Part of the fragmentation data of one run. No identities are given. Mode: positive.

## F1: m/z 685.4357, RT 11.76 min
strong (>30%): 685.435

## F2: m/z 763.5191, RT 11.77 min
strong (>30%): 101.072
medium (5-30%): 761.628 760.616 102.075
weak (<5%): 699.550

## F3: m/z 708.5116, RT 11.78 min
strong (>30%): 607.393 495.265 663.456 551.329 664.456 608.397 552.329
medium (5-30%): 496.269 439.205 665.455 705.518 609.404 553.341 644.589
weak (<5%): 687.478 647.521

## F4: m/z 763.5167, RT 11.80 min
strong (>30%): 101.073 761.626
medium (5-30%): 760.609 699.550 102.074 759.616 101.050 467.410
weak (<5%): 323.259

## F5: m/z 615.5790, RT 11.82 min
strong (>30%): 615.579

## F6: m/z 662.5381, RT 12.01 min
strong (>30%): 662.541
medium (5-30%): 383.316 405.298 467.407 411.347 495.261 489.396 607.400 523.469 384.329 468.417 183.172

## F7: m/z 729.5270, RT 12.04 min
strong (>30%): 661.539 662.543 685.433 686.436
medium (5-30%): 663.543 467.410 433.331 687.439
weak (<5%): 115.966 405.297 411.348 490.398 727.577 727.468 383.314

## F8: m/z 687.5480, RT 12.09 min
strong (>30%): 685.435 687.549
medium (5-30%): 383.317 467.412 411.345 493.420 439.378 495.452

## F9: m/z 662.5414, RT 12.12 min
strong (>30%): 662.540
medium (5-30%): 383.314 411.342 467.410 405.297 439.381 495.442 433.328 468.413 155.145 523.467 489.391 127.113 517.420 461.365
weak (<5%): 183.175 384.322 355.286 434.328 311.301 495.261 412.353 551.336 545.457 462.360 440.381 137.133 490.395

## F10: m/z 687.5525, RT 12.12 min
strong (>30%): 687.552 685.437
medium (5-30%): 383.318 411.354 405.299 439.377 495.436
weak (<5%): 127.115 465.386 549.482

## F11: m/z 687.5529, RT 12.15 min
strong (>30%): 687.552 685.433
medium (5-30%): 383.318 549.487 411.350 493.429
weak (<5%): 523.474 439.377 384.319

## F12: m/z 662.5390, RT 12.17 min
strong (>30%): 662.540 383.315
medium (5-30%): 411.347 523.474 405.297 433.330 545.451 524.474 517.420 384.320 406.301 495.437 546.460 412.354 439.379
weak (<5%): 355.289 99.079 551.509 211.206 127.112 495.264 95.086 467.409 239.239 434.339 525.476

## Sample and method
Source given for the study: food metagenome
MS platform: maXis
Sample: extract: ethanol-water (19:1); material: Betel_nut_leaf; method: C18 reverse phase UHPLC, ESI positive, Bruker maXis impact HD; setting: solid material, frozen; food category: food_source_plant
Study: GFOP - Food - Beverage - Data set 1
Keywords: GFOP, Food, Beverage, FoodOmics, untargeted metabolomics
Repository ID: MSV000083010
